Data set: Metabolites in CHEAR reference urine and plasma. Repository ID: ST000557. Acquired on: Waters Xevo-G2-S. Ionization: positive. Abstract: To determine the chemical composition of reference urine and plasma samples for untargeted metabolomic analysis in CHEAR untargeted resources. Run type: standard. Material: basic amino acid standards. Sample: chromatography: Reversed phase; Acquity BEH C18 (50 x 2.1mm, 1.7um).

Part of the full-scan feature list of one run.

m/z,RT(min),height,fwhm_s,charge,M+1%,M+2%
137.980,0.12,6.0e2,9,-,-,-
275.001,0.12,2.7e2,7,-,-,-
259.042,0.12,2.3e2,8,-,-,-
171.991,0.16,3.9e2,5,-,-,-
236.932,0.16,3.7e2,9,-,-,-
245.073,0.16,2.4e2,5,-,-,-
259.030,0.17,3.7e2,11,-,-,-
776.179,0.17,1.7e2,7,-,-,-
291.035,0.19,5.4e2,7,-,-,-
271.031,0.19,2.3e2,7,-,-,-
290.002,0.21,8.8e2,6,-,-,-
194.109,0.21,4.6e2,6,-,-,-
292.020,0.22,4.2e2,8,-,-,-
296.015,0.29,8.6e2,8,-,-,-
80.949,0.31,3.7e2,11,-,-,-
353.980,0.31,2.5e2,6,-,-,-
492.651,0.31,2.3e2,6,-,-,-
900.351,0.31,1.9e2,6,-,-,-
314.773,0.33,5.7e2,7,-,-,-
569.085,0.33,5.5e2,9,-,-,-
156.098,0.33,4.8e2,5,-,-,-
312.022,0.33,4.5e2,7,-,-,-
428.701,0.33,3.3e2,5,-,-,-
778.430,0.33,3.2e2,4,-,-,-
486.650,0.33,2.5e2,6,-,-,-
525.106,0.33,2.3e2,8,-,-,-
434.691,0.33,1.5e2,5,-,-,-
217.108,0.35,6.6e2,7,-,-,-
784.438,0.35,5.6e2,6,-,-,-
237.058,0.35,5.2e2,11,-,-,-
585.051,0.35,4.9e2,6,-,-,-
158.119,0.35,2.6e2,13,-,-,-
370.734,0.35,2.4e2,7,-,-,-
174.109,0.36,9.3e2,8,-,-,-
160.076,0.36,4.2e2,10,-,-,-
143.063,0.36,3.6e2,7,-,-,-
143.055,0.36,2.5e2,5,-,-,-
585.063,0.38,5.4e2,7,-,-,-
111.044,0.38,3.6e2,9,-,-,-
525.114,0.38,3.3e2,7,-,-,-
157.075,0.38,2.8e2,9,-,-,-
254.824,0.38,2.7e2,3,-,-,-
544.583,0.38,1.7e2,7,-,-,-
153.052,0.40,6.6e2,7,-,-,-
254.058,0.40,6.0e2,10,-,-,-
327.979,0.40,5.2e2,12,-,-,-
569.054,0.40,5.0e2,16,-,-,-
239.060,0.40,3.2e2,8,-,-,-
171.147,0.40,2.3e2,16,-,-,-
154.065,0.40,1.9e2,11,-,-,-
97.067,0.40,1.6e2,11,-,-,-
213.164,0.42,5.9e2,6,-,-,-
547.098,0.42,3.8e2,10,-,-,-
111.092,0.43,7.0e2,10,-,-,-
272.016,0.43,6.0e2,19,-,-,-
255.013,0.43,5.0e2,8,-,-,-
130.067,0.43,4.6e2,16,-,-,-
156.093,0.43,4.6e2,6,-,-,-
174.104,0.43,3.4e2,6,-,-,-
312.026,0.43,2.6e2,6,-,-,-
137.079,0.43,2.6e2,5,-,-,-
776.153,0.43,1.4e2,13,-,-,-
585.008,0.43,1.0e2,7,-,-,-
569.076,0.45,5.6e2,13,-,-,-
130.062,0.45,5.0e2,12,-,-,-
238.048,0.45,2.6e2,6,-,-,-
188.111,0.45,2.0e2,9,-,-,-
245.067,0.45,1.6e2,11,-,-,-
585.045,0.47,5.8e2,7,-,-,-
239.056,0.47,4.3e2,7,-,-,-
156.138,0.47,3.6e2,11,-,-,-
146.059,0.47,3.2e2,12,-,-,-
269.027,0.47,2.6e2,8,-,-,-
202.048,0.47,2.5e2,8,-,-,-
236.076,0.47,2.3e2,10,-,-,-
291.039,0.47,2.1e2,6,-,-,-
291.010,0.47,1.9e2,9,-,-,-
170.079,0.47,1.7e2,11,-,-,-
541.095,0.47,1.6e2,8,-,-,-
313.012,0.47,1.6e2,8,-,-,-
223.983,0.47,1.3e2,10,-,-,-
276.045,0.48,3.6e2,13,-,-,-
189.974,0.48,3.5e2,12,-,-,-
321.130,0.48,3.4e2,7,-,-,-
153.043,0.48,3.2e2,3,-,-,-
248.972,0.48,2.6e2,6,-,-,-
337.089,0.48,2.5e2,12,-,-,-
155.005,0.48,2.4e2,10,-,-,-
221.017,0.50,8.9e2,15,-,-,-
296.044,0.50,5.7e2,9,-,-,-
272.046,0.50,5.5e2,15,-,-,-
104.107,0.50,4.6e2,13,-,-,-
245.082,0.50,3.5e2,13,-,-,-
137.076,0.50,3.3e2,5,-,-,-
251.990,0.50,2.2e2,6,-,-,-
146.067,0.50,2.1e2,12,-,-,-
185.072,0.50,1.9e2,11,-,-,-
547.058,0.50,1.9e2,7,-,-,-
254.078,0.52,4.2e2,7,-,-,-
337.100,0.52,3.5e2,7,-,-,-
